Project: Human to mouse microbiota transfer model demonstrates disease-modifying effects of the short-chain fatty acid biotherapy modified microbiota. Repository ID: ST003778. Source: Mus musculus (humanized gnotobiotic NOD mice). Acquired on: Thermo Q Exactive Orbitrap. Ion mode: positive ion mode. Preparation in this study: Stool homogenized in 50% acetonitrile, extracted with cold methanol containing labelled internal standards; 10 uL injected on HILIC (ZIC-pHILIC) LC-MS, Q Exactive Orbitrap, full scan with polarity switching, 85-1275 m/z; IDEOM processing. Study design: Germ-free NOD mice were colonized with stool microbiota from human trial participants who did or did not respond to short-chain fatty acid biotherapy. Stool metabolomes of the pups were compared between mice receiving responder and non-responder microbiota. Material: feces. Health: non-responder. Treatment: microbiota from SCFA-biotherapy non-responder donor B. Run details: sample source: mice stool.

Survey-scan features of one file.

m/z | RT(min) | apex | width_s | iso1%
267.0975 | 9.77 | 1.4e6 | 25 | -
377.1353 | 9.77 | 1.2e6 | 22 | -
293.1240 | 9.77 | 1.2e6 | 25 | -
299.1606 | 9.79 | 1.7e6 | 63 | -
168.0773 | 9.79 | 1.4e6 | 15 | -
134.0815 | 9.79 | 1.2e6 | 20 | -
212.1400 | 9.79 | 1.0e6 | 14 | -
143.0819 | 9.80 | 4.3e6 | 18 | -
239.1031 | 9.80 | 3.0e6 | 22 | -
284.1232 | 9.80 | 1.4e6 | 8 | -
191.1032 | 9.80 | 1.4e6 | 24 | -
371.1818 | 9.80 | 1.0e6 | 25 | -
230.1391 | 9.80 | 9.8e5 | 7 | -
309.1071 | 9.82 | 1.5e6 | 35 | -
175.1167 | 9.82 | 1.0e6 | 12 | -
154.0979 | 9.83 | 3.5e6 | 15 | -
320.1344 | 9.83 | 3.0e6 | 28 | -
154.0868 | 9.83 | 2.4e6 | 15 | -
352.1595 | 9.83 | 1.1e6 | 23 | -
218.0489 | 9.83 | 1.1e6 | 15 | -
131.0494 | 9.85 | 1.3e6 | 14 | -
353.1544 | 9.85 | 1.3e6 | 32 | -
318.1187 | 9.85 | 1.2e6 | 63 | -
231.0977 | 9.85 | 1.2e6 | 23 | -
306.1814 | 9.85 | 1.1e6 | 9 | -
432.1508 | 9.85 | 1.1e6 | 22 | -
164.0747 | 9.86 | 2.7e6 | 14 | -
245.0773 | 9.86 | 1.5e6 | 15 | -
205.0711 | 9.86 | 1.2e6 | 42 | -
388.1872 | 9.86 | 1.0e6 | 10 | -
215.1394 | 9.86 | 1.0e6 | 17 | -
305.1712 | 9.88 | 4.1e6 | 21 | -
311.1236 | 9.88 | 2.4e6 | 27 | -
113.0348 | 9.88 | 1.5e6 | 15 | -
405.1649 | 9.88 | 1.0e6 | 11 | -
237.1602 | 9.89 | 3.9e6 | 24 | -
392.1826 | 9.89 | 2.3e6 | 19 | -
414.1394 | 9.89 | 2.0e6 | 25 | -
280.1049 | 9.89 | 1.6e6 | 57 | -
250.0743 | 9.89 | 1.6e6 | 24 | -
